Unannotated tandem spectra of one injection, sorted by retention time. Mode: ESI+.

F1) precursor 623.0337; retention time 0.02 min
331.9548 (10%) 351.9612 (9%) 353.9544 (5%) 393.9704 (23%) 413.9778 (14%)
415.9718 (17%) 455.9829 (19%) 457.9850 (9%) 475.9936 (24%) 477.9889 (40%)
540.0067 (99%) 541.0027 (11%) 558.0159 (33%) 623.0316 (100%)

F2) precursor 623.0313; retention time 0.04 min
289.9433 (6%) 331.9539 (12%) 351.9590 (7%) 393.9698 (21%) 413.9739 (14%)
415.9741 (13%) 455.9899 (22%) 457.9848 (7%) 475.9920 (19%) 477.9905 (41%)
540.0055 (98%) 541.0085 (11%) 558.0175 (32%) 623.0333 (100%)

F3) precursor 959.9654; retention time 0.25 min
104.1090 (44%) 221.0185 (33%) 226.9436 (3%) 236.9931 (13%) 260.0182 (4%)
280.0895 (100%) 281.0645 (3%) 281.0960 (7%) 282.0978 (4%) 296.0645 (47%)
297.0651 (4%) 298.0632 (6%) 348.0781 (5%) 537.1915 (4%)

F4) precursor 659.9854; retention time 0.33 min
104.1073 (17%) 135.0043 (9%) 169.9902 (8%) 178.9486 (6%) 192.0365 (7%)
221.0192 (80%) 236.9840 (11%) 258.1143 (6%) 275.9994 (6%) 280.0920 (100%)
281.0941 (12%) 296.0586 (9%) 365.1122 (6%) 527.1524 (7%)

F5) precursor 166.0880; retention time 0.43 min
95.0602 (7%) 102.0464 (4%) 103.0562 (91%) 104.0598 (9%) 118.0677 (5%)
119.0736 (4%) 120.0826 (100%) 121.0857 (13%) 123.0425 (2%)

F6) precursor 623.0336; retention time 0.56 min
280.0941 (11%) 289.9442 (11%) 331.9554 (12%) 351.9539 (8%) 393.9677 (28%)
413.9817 (14%) 415.9762 (16%) 455.9872 (22%) 475.9904 (22%) 477.9869 (39%)
540.0073 (96%) 541.0098 (16%) 558.0134 (36%) 623.0317 (100%)

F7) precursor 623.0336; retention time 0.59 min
221.0243 (8%) 280.0923 (17%) 331.9543 (15%) 351.9585 (14%) 393.9691 (32%)
413.9763 (17%) 415.9672 (12%) 455.9885 (20%) 475.9939 (19%) 477.9904 (42%)
540.0060 (100%) 541.0089 (13%) 558.0168 (32%) 623.0330 (90%)

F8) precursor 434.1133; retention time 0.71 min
104.1118 (7%) 110.0710 (6%) 130.0440 (8%) 184.0799 (6%) 189.0588 (8%)
198.9749 (20%) 201.9076 (15%) 210.0409 (8%) 220.9905 (13%) 221.0206 (100%)
258.1114 (6%) 280.0917 (41%) 291.0266 (8%) 359.1299 (7%)

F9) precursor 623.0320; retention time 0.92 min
291.9386 (8%) 331.9566 (16%) 351.9562 (10%) 393.9699 (28%) 413.9783 (12%)
415.9713 (14%) 455.9861 (26%) 457.9818 (8%) 475.9937 (27%) 477.9894 (44%)
540.0045 (100%) 541.0104 (13%) 558.0199 (38%) 623.0322 (89%)

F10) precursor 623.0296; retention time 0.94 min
289.9433 (8%) 331.9540 (11%) 351.9611 (11%) 393.9692 (25%) 413.9791 (12%)
415.9724 (16%) 455.9872 (23%) 457.9824 (7%) 475.9940 (21%) 477.9881 (39%)
540.0059 (100%) 541.0096 (13%) 558.0174 (31%) 623.0314 (85%)

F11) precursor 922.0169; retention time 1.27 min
190.0663 (3%) 227.9750 (2%) 301.1105 (4%) 338.1465 (3%) 343.1320 (2%)
677.9889 (3%) 790.0003 (4%) 790.9827 (2%) 858.8896 (2%) 922.0120 (100%)

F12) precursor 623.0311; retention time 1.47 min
289.9422 (8%) 331.9537 (12%) 351.9605 (7%) 393.9702 (21%) 413.9756 (13%)
415.9720 (16%) 455.9850 (18%) 457.9784 (6%) 475.9938 (20%) 477.9875 (42%)
540.0052 (100%) 541.0131 (13%) 558.0175 (35%) 623.0342 (85%)

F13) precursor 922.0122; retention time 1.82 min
205.0594 (2%) 221.1041 (3%) 225.0659 (3%) 301.1311 (3%) 510.2655 (3%)
570.9515 (3%) 587.3174 (3%) 622.0333 (3%) 790.0098 (6%) 922.0167 (100%)

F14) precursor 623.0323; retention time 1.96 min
287.9490 (6%) 289.9435 (7%) 331.9564 (13%) 351.9618 (9%) 393.9712 (26%)
413.9731 (14%) 415.9707 (14%) 455.9867 (22%) 475.9938 (24%) 477.9875 (41%)
540.0068 (100%) 541.0068 (11%) 558.0150 (36%) 623.0314 (87%)

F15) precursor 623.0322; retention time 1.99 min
289.9425 (7%) 331.9551 (12%) 351.9589 (8%) 393.9705 (25%) 413.9727 (15%)
415.9741 (13%) 455.9876 (22%) 457.9864 (8%) 475.9966 (21%) 477.9890 (40%)
540.0055 (100%) 541.0049 (11%) 558.0164 (37%) 623.0330 (96%)

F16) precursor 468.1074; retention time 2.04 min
110.0655 (11%) 130.0528 (8%) 142.0312 (8%) 154.0519 (13%) 177.9992 (10%)
186.0217 (100%) 188.0024 (6%) 188.0403 (26%) 231.0446 (8%) 232.0317 (8%)
249.0507 (31%) 250.0538 (8%) 307.0289 (10%) 309.0632 (6%)

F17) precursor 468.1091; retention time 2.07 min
110.0635 (20%) 120.0151 (10%) 130.0537 (10%) 140.0748 (8%) 142.0311 (9%)
177.9991 (10%) 186.0215 (100%) 187.0259 (9%) 188.0374 (30%) 199.0722 (22%)
232.0212 (14%) 249.0529 (47%) 250.0518 (8%) 307.0402 (19%)

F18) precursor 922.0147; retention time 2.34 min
139.0957 (3%) 468.1718 (3%) 565.9628 (2%) 602.0213 (3%) 789.9954 (4%)
922.0165 (100%)

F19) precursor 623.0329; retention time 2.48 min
289.9449 (7%) 331.9511 (10%) 351.9604 (11%) 393.9676 (26%) 413.9751 (17%)
415.9698 (18%) 455.9887 (22%) 457.9827 (7%) 475.9910 (22%) 477.9891 (45%)
540.0055 (100%) 541.0091 (13%) 558.0156 (34%) 623.0322 (87%)

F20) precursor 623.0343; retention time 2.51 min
331.9522 (13%) 351.9588 (8%) 393.9695 (24%) 413.9780 (17%) 415.9690 (17%)
455.9860 (24%) 457.9851 (7%) 475.9940 (25%) 477.9864 (43%) 478.9883 (7%)
540.0057 (100%) 541.0114 (16%) 558.0197 (33%) 623.0339 (97%)

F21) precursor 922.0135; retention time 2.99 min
130.0534 (3%) 229.1526 (3%) 243.0989 (3%) 285.0739 (11%) 286.0769 (3%)
297.1401 (3%) 372.0203 (4%) 378.1273 (3%) 393.1458 (3%) 447.1588 (3%)
513.1949 (3%) 677.9658 (3%) 789.9821 (4%) 922.0143 (100%)

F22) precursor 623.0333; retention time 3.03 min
289.9406 (11%) 331.9539 (12%) 351.9591 (11%) 393.9706 (35%) 413.9760 (19%)
415.9731 (16%) 455.9904 (17%) 457.9827 (7%) 475.9913 (24%) 477.9890 (46%)
540.0063 (100%) 541.0128 (16%) 558.0145 (40%) 623.0296 (96%)

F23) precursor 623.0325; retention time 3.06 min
331.9529 (12%) 351.9576 (7%) 353.9585 (6%) 393.9687 (22%) 413.9766 (15%)
415.9727 (15%) 455.9876 (17%) 457.9850 (7%) 475.9928 (24%) 477.9887 (41%)
540.0066 (100%) 541.0092 (12%) 558.0170 (31%) 623.0319 (86%)

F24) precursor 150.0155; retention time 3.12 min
115.0006 (79%) 121.0889 (100%) 122.0210 (73%) 133.0101 (91%) 134.0038 (75%)

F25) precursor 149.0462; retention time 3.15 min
102.9696 (31%) 115.0075 (39%) 119.0697 (77%) 133.0178 (100%) 133.9927 (32%)
146.9995 (29%) 149.0501 (38%)

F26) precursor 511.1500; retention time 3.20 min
130.0510 (100%) 142.0284 (19%) 144.0172 (15%) 144.0677 (61%) 145.0675 (18%)
148.0428 (61%) 162.0388 (22%) 170.0301 (17%) 172.0644 (57%) 176.0412 (17%)
193.0642 (24%) 203.0413 (26%) 247.0694 (36%) 275.0713 (43%)

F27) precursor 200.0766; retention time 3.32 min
95.0917 (53%) 107.0932 (57%) 109.0622 (59%) 110.0719 (50%) 158.0671 (54%)
162.9889 (52%) 170.0734 (64%) 173.0981 (58%) 183.0520 (54%) 184.0638 (65%)
190.0446 (57%) 192.0323 (85%) 193.0273 (55%) 200.0754 (100%)

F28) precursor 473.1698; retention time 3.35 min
249.1199 (18%) 251.1341 (11%) 267.1214 (42%) 269.1412 (34%) 285.1363 (100%)
286.1323 (18%) 287.1502 (85%) 288.1512 (14%) 311.1578 (28%) 323.1483 (12%)
339.1531 (38%) 351.1421 (12%) 427.1605 (39%) 445.1761 (17%)

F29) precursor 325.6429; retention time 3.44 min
126.0235 (67%) 152.0658 (18%) 153.0687 (29%) 156.0804 (22%) 163.9708 (16%)
167.0876 (15%) 181.9840 (20%) 199.9591 (17%) 199.9908 (100%) 209.1219 (16%)
218.0013 (63%) 229.1074 (16%) 233.0356 (73%) 251.0483 (49%)

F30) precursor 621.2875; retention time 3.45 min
393.9713 (25%) 415.9727 (17%) 455.9854 (20%) 460.2525 (31%) 475.9942 (21%)
477.9895 (42%) 478.2611 (49%) 479.2665 (14%) 496.2697 (58%) 497.2736 (20%)
540.0062 (100%) 558.0159 (34%) 603.2767 (41%) 621.2857 (83%)

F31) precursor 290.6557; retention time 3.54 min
95.0842 (4%) 107.0899 (7%) 108.0143 (14%) 126.0228 (100%) 126.0612 (5%)
127.0188 (3%) 193.1255 (8%) 198.1189 (4%) 236.1616 (3%) 238.0420 (3%)
241.1086 (4%) 242.1116 (3%) 263.1263 (4%) 286.9886 (4%)

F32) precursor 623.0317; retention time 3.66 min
289.9407 (7%) 331.9531 (13%) 351.9600 (9%) 393.9695 (25%) 413.9780 (17%)
415.9712 (19%) 455.9847 (19%) 457.9822 (6%) 475.9946 (24%) 477.9904 (38%)
540.0076 (100%) 541.0106 (11%) 558.0173 (34%) 623.0321 (88%)

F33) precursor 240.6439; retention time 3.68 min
105.0724 (22%) 108.0180 (16%) 119.0890 (22%) 126.0237 (100%) 129.0711 (14%)
145.0981 (18%) 147.1185 (17%) 157.0959 (13%) 159.1157 (26%) 161.1342 (20%)
185.1352 (16%) 199.1488 (13%) 207.1164 (13%) 211.1552 (14%)

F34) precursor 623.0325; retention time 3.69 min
289.9438 (7%) 331.9543 (13%) 351.9606 (8%) 393.9689 (24%) 413.9768 (15%)
415.9722 (14%) 455.9878 (20%) 457.9853 (7%) 475.9925 (22%) 477.9891 (43%)
540.0066 (100%) 541.0084 (14%) 558.0155 (32%) 623.0319 (97%)

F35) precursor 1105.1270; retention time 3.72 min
462.2648 (17%) 464.2781 (66%) 465.2856 (23%) 480.2767 (100%) 481.2800 (33%)
482.2913 (40%) 496.2730 (14%) 498.2865 (25%) 499.2936 (11%) 500.3046 (26%)
501.3106 (12%) 516.2997 (16%) 1015.6006 (11%) 1031.5933 (17%)

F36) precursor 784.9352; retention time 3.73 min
126.0229 (18%) 337.2514 (11%) 462.2636 (34%) 463.2682 (13%) 478.2581 (16%)
480.2773 (100%) 481.2810 (32%) 482.2798 (12%) 496.2695 (18%) 498.2845 (21%)
520.2692 (13%) 536.2637 (27%) 538.2789 (53%) 539.2816 (15%)

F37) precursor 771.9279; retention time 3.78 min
126.0240 (9%) 335.2357 (19%) 353.2472 (12%) 460.2502 (25%) 461.2531 (8%)
462.2641 (21%) 478.2609 (53%) 479.2644 (16%) 480.2737 (23%) 496.2715 (100%)
497.2742 (31%) 498.2748 (12%) 514.2823 (33%) 515.2845 (9%)

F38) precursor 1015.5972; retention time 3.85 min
319.2419 (2%) 337.2520 (15%) 338.2527 (3%) 462.2659 (100%) 463.2698 (30%)
464.2760 (15%) 465.2816 (4%) 480.2764 (38%) 481.2810 (12%) 482.2813 (5%)
498.2867 (20%) 499.2919 (6%) 516.2990 (7%) 517.2993 (2%)

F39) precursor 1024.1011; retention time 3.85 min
462.2665 (95%) 463.2708 (27%) 464.2738 (14%) 480.2762 (96%) 481.2804 (31%)
482.2807 (13%) 498.2874 (100%) 499.2912 (30%) 500.2866 (11%) 516.2975 (67%)
517.3035 (20%) 518.3035 (7%) 1015.6034 (14%) 1016.6030 (10%)

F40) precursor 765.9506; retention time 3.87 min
337.2519 (16%) 338.2557 (5%) 462.2664 (100%) 463.2701 (30%) 464.2774 (22%)
465.2857 (6%) 480.2770 (37%) 481.2788 (12%) 482.2864 (6%) 498.2872 (25%)
499.2896 (6%) 500.3007 (2%) 516.2991 (8%) 517.3004 (2%)

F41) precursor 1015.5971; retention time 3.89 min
319.2415 (3%) 337.2506 (14%) 338.2565 (4%) 462.2663 (100%) 463.2697 (30%)
464.2733 (14%) 465.2826 (3%) 480.2766 (37%) 481.2793 (11%) 482.2863 (5%)
498.2882 (20%) 499.2927 (6%) 500.2905 (2%) 516.2984 (6%)

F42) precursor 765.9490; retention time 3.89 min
337.2500 (17%) 338.2559 (6%) 462.2651 (100%) 463.2686 (31%) 464.2775 (24%)
465.2769 (6%) 480.2762 (42%) 481.2775 (11%) 482.2891 (6%) 498.2863 (23%)
499.2904 (6%) 500.2925 (3%) 516.2951 (8%) 517.2999 (3%)

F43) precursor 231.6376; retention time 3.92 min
107.0895 (11%) 108.0135 (23%) 126.0258 (100%) 147.1197 (15%) 157.1048 (11%)
159.1170 (17%) 171.1142 (12%) 173.1345 (12%) 185.1350 (20%) 199.1465 (20%)
211.1468 (16%) 213.1653 (11%) 215.1829 (13%) 225.1601 (12%)

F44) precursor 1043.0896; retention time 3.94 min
462.2674 (80%) 463.2685 (31%) 480.2763 (84%) 481.2796 (24%) 498.2865 (92%)
499.2924 (26%) 500.2831 (12%) 516.2991 (60%) 517.3002 (19%) 538.2800 (100%)
539.2838 (29%) 1031.5953 (58%) 1032.5925 (41%) 1033.6053 (15%)

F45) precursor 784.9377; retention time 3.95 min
337.2522 (14%) 413.2639 (10%) 462.2665 (99%) 463.2725 (28%) 464.2678 (9%)
480.2802 (45%) 481.2804 (12%) 498.2862 (19%) 502.2552 (10%) 516.2868 (8%)
520.2714 (23%) 538.2785 (100%) 539.2794 (32%) 540.2742 (8%)

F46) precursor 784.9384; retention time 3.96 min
337.2526 (17%) 413.2652 (10%) 462.2644 (100%) 463.2703 (27%) 464.2697 (9%)
480.2756 (39%) 481.2751 (12%) 498.2838 (21%) 502.2565 (9%) 516.3010 (11%)
520.2660 (21%) 538.2786 (93%) 539.2854 (25%) 540.2838 (11%)

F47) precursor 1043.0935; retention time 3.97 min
462.2666 (82%) 463.2666 (28%) 480.2758 (80%) 481.2806 (26%) 498.2890 (98%)
499.2884 (33%) 516.2976 (67%) 517.3018 (21%) 538.2803 (100%) 539.2836 (30%)
540.2802 (10%) 1031.5952 (62%) 1032.6018 (33%) 1033.6030 (16%)

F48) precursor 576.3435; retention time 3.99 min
126.0266 (2%) 199.1518 (2%) 208.0671 (2%) 227.1454 (3%) 295.2414 (1%)
319.2411 (2%) 337.2510 (9%) 338.2583 (2%) 450.3400 (2%) 451.3308 (28%)
452.3381 (6%) 462.2653 (11%) 463.2639 (5%) 576.3445 (100%)

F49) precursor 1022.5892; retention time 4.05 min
337.2519 (6%) 462.2661 (92%) 463.2707 (23%) 464.2748 (15%) 480.2752 (98%)
481.2809 (29%) 482.2802 (12%) 498.2870 (100%) 499.2882 (28%) 500.2910 (9%)
516.2968 (60%) 517.2997 (19%) 1013.5821 (7%) 1015.5956 (10%)

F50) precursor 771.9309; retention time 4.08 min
319.2415 (3%) 337.2515 (16%) 338.2548 (3%) 462.2657 (100%) 463.2695 (26%)
464.2666 (7%) 480.2767 (49%) 481.2797 (12%) 482.2764 (4%) 498.2869 (28%)
499.2915 (7%) 516.2969 (10%) 517.3021 (3%)

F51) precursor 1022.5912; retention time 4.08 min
337.2509 (7%) 462.2659 (92%) 463.2690 (25%) 464.2747 (15%) 480.2763 (99%)
481.2802 (25%) 482.2823 (13%) 498.2870 (100%) 499.2895 (29%) 500.2884 (11%)
516.2975 (60%) 517.2995 (16%) 1013.5869 (7%) 1015.6026 (12%)

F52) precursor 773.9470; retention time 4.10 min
319.2392 (3%) 337.2512 (16%) 338.2547 (4%) 462.2659 (100%) 463.2688 (30%)
464.2675 (9%) 480.2762 (49%) 481.2801 (15%) 482.2778 (4%) 498.2868 (28%)
499.2905 (8%) 500.2878 (3%) 516.2974 (11%) 517.2997 (3%)

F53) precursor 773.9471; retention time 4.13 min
319.2415 (3%) 337.2516 (16%) 338.2547 (4%) 462.2660 (100%) 463.2688 (29%)
464.2668 (9%) 480.2764 (49%) 481.2796 (15%) 482.2769 (4%) 498.2874 (28%)
499.2896 (9%) 500.2882 (3%) 516.2971 (11%) 517.3018 (3%)

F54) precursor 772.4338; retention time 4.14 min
319.2413 (3%) 337.2520 (16%) 338.2555 (4%) 462.2655 (100%) 463.2693 (28%)
464.2681 (7%) 480.2768 (49%) 481.2808 (14%) 482.2791 (4%) 498.2874 (26%)
499.2912 (8%) 500.2852 (2%) 516.2971 (10%) 517.3010 (3%)

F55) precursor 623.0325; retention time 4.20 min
289.9444 (10%) 331.9538 (12%) 351.9607 (9%) 393.9691 (25%) 413.9766 (16%)
415.9709 (15%) 455.9872 (21%) 457.9827 (7%) 475.9949 (24%) 477.9895 (39%)
540.0052 (100%) 541.0109 (13%) 558.0172 (32%) 623.0317 (91%)

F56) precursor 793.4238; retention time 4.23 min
337.2515 (19%) 338.2496 (6%) 462.2655 (100%) 463.2708 (25%) 464.2682 (10%)
480.2766 (38%) 481.2753 (14%) 498.2867 (22%) 500.2127 (11%) 516.2932 (10%)
520.2696 (6%) 538.2800 (29%) 539.2906 (10%) 560.2623 (6%)

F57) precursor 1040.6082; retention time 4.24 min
462.2666 (80%) 463.2692 (20%) 464.2697 (12%) 480.2774 (78%) 481.2799 (28%)
498.2874 (85%) 499.2882 (28%) 516.2974 (58%) 517.3042 (21%) 538.2799 (100%)
539.2781 (30%) 1031.5946 (50%) 1032.6071 (29%) 1033.5961 (13%)

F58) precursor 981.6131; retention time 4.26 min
319.2394 (3%) 337.2518 (20%) 338.2524 (5%) 430.2946 (2%) 462.2668 (100%)
463.2702 (32%) 464.2708 (10%) 465.2742 (2%) 480.2780 (38%) 481.2776 (11%)
482.2783 (3%) 498.2852 (15%) 499.2964 (6%) 516.2982 (4%)

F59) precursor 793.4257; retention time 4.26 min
337.2502 (19%) 338.2583 (8%) 462.2657 (100%) 463.2714 (30%) 464.2689 (11%)
480.2743 (37%) 481.2784 (14%) 498.2823 (19%) 499.2966 (7%) 500.2196 (8%)
516.3005 (8%) 520.2687 (10%) 538.2809 (37%) 539.2789 (11%)

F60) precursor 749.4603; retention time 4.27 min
319.2359 (6%) 337.2518 (18%) 338.2538 (7%) 446.2921 (10%) 462.2657 (100%)
463.2686 (27%) 464.2754 (14%) 465.2614 (5%) 480.2774 (41%) 481.2799 (12%)
482.2824 (5%) 498.2893 (19%) 499.2906 (7%) 516.2990 (7%)

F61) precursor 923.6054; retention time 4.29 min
126.0238 (3%) 319.2424 (5%) 337.2523 (23%) 338.2520 (5%) 462.2654 (100%)
463.2700 (32%) 464.2693 (10%) 480.2760 (38%) 481.2780 (10%) 482.2820 (4%)
498.2904 (15%) 499.2864 (5%) 516.2992 (5%) 922.0106 (19%)

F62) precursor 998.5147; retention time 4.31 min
126.0239 (2%) 319.2406 (4%) 337.2516 (21%) 338.2554 (5%) 462.2652 (100%)
463.2699 (31%) 464.2682 (9%) 465.2705 (2%) 480.2764 (38%) 481.2799 (12%)
482.2776 (3%) 498.2876 (15%) 499.2874 (5%) 516.3016 (4%)

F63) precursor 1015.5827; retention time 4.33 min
337.2502 (17%) 355.2630 (6%) 462.2653 (100%) 463.2695 (34%) 464.2790 (21%)
480.2763 (70%) 481.2793 (22%) 482.2797 (6%) 498.2868 (54%) 499.2884 (16%)
500.2847 (5%) 505.2053 (8%) 516.2936 (9%) 538.2784 (5%)

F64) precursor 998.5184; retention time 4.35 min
126.0245 (6%) 337.2502 (20%) 338.2474 (7%) 462.2652 (100%) 463.2708 (30%)
464.2776 (27%) 465.2877 (5%) 476.2411 (7%) 480.2767 (55%) 481.2779 (18%)
482.2839 (9%) 494.2575 (5%) 498.2873 (32%) 499.2853 (7%)

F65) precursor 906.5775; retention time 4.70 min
339.2682 (4%) 462.2672 (3%) 464.2806 (100%) 465.2846 (26%) 466.2848 (5%)
480.2764 (3%) 482.2921 (14%) 483.2951 (3%) 500.3018 (7%)

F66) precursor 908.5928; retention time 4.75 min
339.2669 (6%) 464.2814 (100%) 465.2846 (30%) 466.2825 (9%) 482.2915 (14%)
483.2948 (3%) 500.3032 (9%) 501.3001 (3%)

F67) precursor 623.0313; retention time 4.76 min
289.9420 (7%) 331.9554 (13%) 351.9573 (7%) 393.9722 (25%) 413.9759 (16%)
415.9737 (15%) 455.9872 (18%) 457.9856 (7%) 475.9953 (23%) 477.9905 (45%)
540.0062 (99%) 541.0066 (15%) 558.0159 (32%) 623.0319 (100%)

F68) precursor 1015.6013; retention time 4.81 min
337.2568 (7%) 462.2675 (33%) 463.2699 (12%) 464.2818 (100%) 465.2857 (27%)
466.2791 (7%) 480.2779 (15%) 481.2813 (5%) 482.2894 (19%) 483.2927 (7%)
498.2927 (7%) 499.2945 (4%) 500.3031 (18%) 522.2900 (12%)

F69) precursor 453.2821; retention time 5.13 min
107.0860 (7%) 135.1181 (9%) 145.1064 (9%) 159.1203 (13%) 173.1345 (11%)
187.1487 (10%) 201.1686 (9%) 217.1570 (8%) 251.1664 (11%) 339.2568 (7%)
413.2627 (12%) 414.2971 (9%) 451.2218 (7%) 453.2834 (100%)

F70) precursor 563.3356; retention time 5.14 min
130.0532 (9%) 171.0757 (7%) 184.0762 (7%) 199.0703 (10%) 203.0481 (4%)
217.0838 (19%) 249.0539 (100%) 250.0574 (9%) 251.0622 (4%) 377.3183 (10%)
395.3304 (22%) 396.3289 (6%) 402.2518 (4%) 413.3375 (11%)

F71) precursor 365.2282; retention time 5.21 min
105.0760 (10%) 123.1200 (11%) 137.0920 (8%) 157.0972 (10%) 163.0786 (9%)
171.1046 (9%) 173.0997 (8%) 190.0707 (8%) 195.1425 (8%) 251.1255 (8%)
288.2182 (9%) 348.2425 (14%) 363.2180 (12%) 365.2263 (100%)

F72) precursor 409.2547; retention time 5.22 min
107.0849 (8%) 130.0917 (9%) 131.0890 (9%) 133.1069 (11%) 147.1190 (9%)
159.1186 (8%) 173.1300 (12%) 199.0233 (28%) 265.1364 (7%) 295.1333 (6%)
338.2585 (7%) 407.2403 (29%) 407.3296 (7%) 409.2518 (100%)

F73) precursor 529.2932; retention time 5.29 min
129.0676 (4%) 130.0531 (18%) 171.0784 (9%) 186.0224 (7%) 197.0810 (4%)
199.0728 (12%) 217.0816 (22%) 232.0292 (6%) 249.0539 (100%) 250.0583 (11%)
251.0508 (7%) 279.2319 (5%) 400.2427 (3%) 462.2650 (3%)

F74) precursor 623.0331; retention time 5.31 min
287.9444 (7%) 331.9563 (11%) 351.9523 (8%) 393.9712 (26%) 413.9762 (14%)
415.9701 (16%) 455.9917 (24%) 457.9682 (8%) 475.9933 (28%) 477.9889 (38%)
540.0053 (99%) 541.0089 (12%) 558.0146 (34%) 623.0292 (100%)

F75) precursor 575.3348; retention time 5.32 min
129.0690 (3%) 130.0513 (14%) 171.0784 (10%) 186.0189 (3%) 199.0728 (13%)
200.0588 (4%) 203.0485 (4%) 217.0824 (28%) 232.0272 (5%) 249.0541 (100%)
250.0557 (11%) 251.0532 (6%) 293.2466 (5%) 414.2646 (7%)

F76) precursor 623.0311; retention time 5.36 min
289.9391 (8%) 331.9544 (10%) 351.9613 (7%) 393.9721 (25%) 395.9670 (6%)
413.9766 (19%) 415.9758 (14%) 455.9861 (18%) 475.9967 (21%) 477.9884 (31%)
540.0040 (86%) 541.0117 (13%) 558.0183 (35%) 623.0319 (100%)

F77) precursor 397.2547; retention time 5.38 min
115.0910 (17%) 133.1053 (14%) 135.1182 (15%) 137.1389 (11%) 145.1007 (16%)
147.1208 (12%) 199.1521 (13%) 211.1466 (11%) 215.1755 (12%) 253.1964 (19%)
254.2000 (26%) 255.2107 (13%) 395.2424 (23%) 397.2542 (100%)

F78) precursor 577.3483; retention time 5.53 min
130.0522 (13%) 171.0783 (7%) 186.0234 (3%) 199.0711 (10%) 203.0481 (4%)
217.0829 (23%) 218.0860 (2%) 232.0280 (4%) 245.2285 (3%) 249.0537 (100%)
250.0558 (10%) 251.0471 (6%) 251.0651 (5%) 416.2806 (5%)

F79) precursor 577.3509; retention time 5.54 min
129.0673 (2%) 130.0530 (12%) 171.0768 (8%) 186.0217 (2%) 199.0737 (13%)
200.0575 (2%) 203.0478 (3%) 217.0816 (21%) 232.0267 (4%) 245.2263 (3%)
249.0543 (100%) 250.0571 (10%) 251.0587 (5%) 416.2834 (6%)

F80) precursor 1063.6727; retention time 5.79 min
104.1095 (16%) 184.0740 (100%) 185.0777 (6%) 459.2443 (7%) 496.3386 (37%)
497.3392 (11%) 518.3196 (19%) 519.3239 (6%) 520.3382 (16%) 544.3384 (14%)
566.3202 (10%) 568.3386 (44%) 569.3421 (14%) 1063.6704 (8%)

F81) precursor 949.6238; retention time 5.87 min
104.1092 (13%) 184.0738 (31%) 478.3275 (5%) 496.3367 (100%) 497.3412 (28%)
498.3436 (5%) 518.3183 (4%)

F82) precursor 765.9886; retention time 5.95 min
104.1091 (38%) 105.1133 (4%) 184.0741 (27%) 381.2546 (4%) 459.2443 (33%)
460.2432 (10%) 496.3333 (22%) 497.3362 (6%) 518.2095 (5%) 518.3180 (100%)
519.3177 (22%) 520.3206 (6%) 522.3533 (6%) 544.3137 (4%)

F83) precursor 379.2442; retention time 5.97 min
145.1059 (2%) 167.1145 (2%) 193.1153 (3%) 209.1140 (5%) 247.1321 (3%)
263.1222 (6%) 278.1475 (5%) 279.1534 (18%) 280.1625 (7%) 281.1682 (3%)
347.2138 (2%) 363.2387 (3%) 377.2285 (4%) 379.2433 (100%)

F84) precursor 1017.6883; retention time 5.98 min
104.1095 (22%) 184.0737 (100%) 185.0800 (7%) 459.2455 (15%) 478.3320 (5%)
496.3383 (61%) 497.3447 (16%) 498.3476 (5%) 518.3212 (41%) 519.3232 (14%)
520.3367 (7%) 522.3552 (35%) 523.3550 (9%) 544.3321 (4%)

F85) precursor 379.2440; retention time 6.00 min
97.0084 (5%) 145.0986 (5%) 209.1151 (20%) 212.1383 (5%) 215.1390 (6%)
217.1109 (5%) 278.1471 (7%) 279.1603 (19%) 320.2151 (8%) 331.2213 (5%)
347.2178 (5%) 348.3043 (5%) 377.2243 (9%) 379.2415 (100%)

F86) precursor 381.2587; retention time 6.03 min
131.0929 (9%) 135.1140 (7%) 151.1191 (7%) 166.1306 (6%) 177.0941 (6%)
184.0765 (8%) 227.1739 (5%) 279.1540 (6%) 347.1832 (6%) 347.2193 (10%)
348.3023 (17%) 354.1952 (7%) 379.2465 (33%) 381.2591 (100%)

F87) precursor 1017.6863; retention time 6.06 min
104.1096 (27%) 184.0738 (58%) 478.3322 (4%) 485.2677 (6%) 496.3379 (84%)
497.3406 (21%) 498.3459 (4%) 504.3425 (6%) 518.3210 (5%) 522.3543 (100%)
523.3593 (26%) 524.3600 (5%) 544.3383 (20%) 1017.6905 (8%)

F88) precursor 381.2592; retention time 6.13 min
131.0601 (2%) 147.0863 (2%) 181.1202 (3%) 195.1143 (3%) 223.1313 (9%)
225.1096 (5%) 283.2983 (2%) 335.1930 (4%) 348.2850 (3%) 349.2296 (4%)
365.3124 (3%) 378.2522 (2%) 379.2431 (16%) 381.2596 (100%)

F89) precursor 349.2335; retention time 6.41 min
109.0714 (7%) 120.0698 (9%) 137.0526 (9%) 149.1199 (7%) 163.1277 (7%)
185.1361 (7%) 197.1306 (7%) 252.9198 (9%) 255.2112 (13%) 265.1484 (7%)
271.1330 (7%) 347.2152 (49%) 349.2316 (100%)

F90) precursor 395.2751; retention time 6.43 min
121.0716 (2%) 185.0826 (2%) 193.1234 (2%) 209.0871 (2%) 219.0491 (2%)
295.1852 (2%) 306.3668 (2%) 347.2200 (2%) 364.3422 (2%) 365.2627 (2%)
379.2568 (2%) 393.2088 (2%) 393.2504 (2%) 395.2732 (100%)

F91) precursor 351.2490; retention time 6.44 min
107.0892 (7%) 117.0720 (8%) 121.1020 (8%) 143.0836 (6%) 145.1004 (7%)
184.0636 (10%) 184.0827 (15%) 237.1469 (7%) 238.1524 (9%) 264.2676 (7%)
320.2264 (7%) 349.1867 (13%) 349.2361 (31%) 351.2495 (100%)

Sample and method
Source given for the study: animalia
Mass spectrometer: maXis
Preparation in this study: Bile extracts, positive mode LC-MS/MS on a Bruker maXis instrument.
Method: positive mode LC-MS/MS, maXis
Material: gallbladder
Study: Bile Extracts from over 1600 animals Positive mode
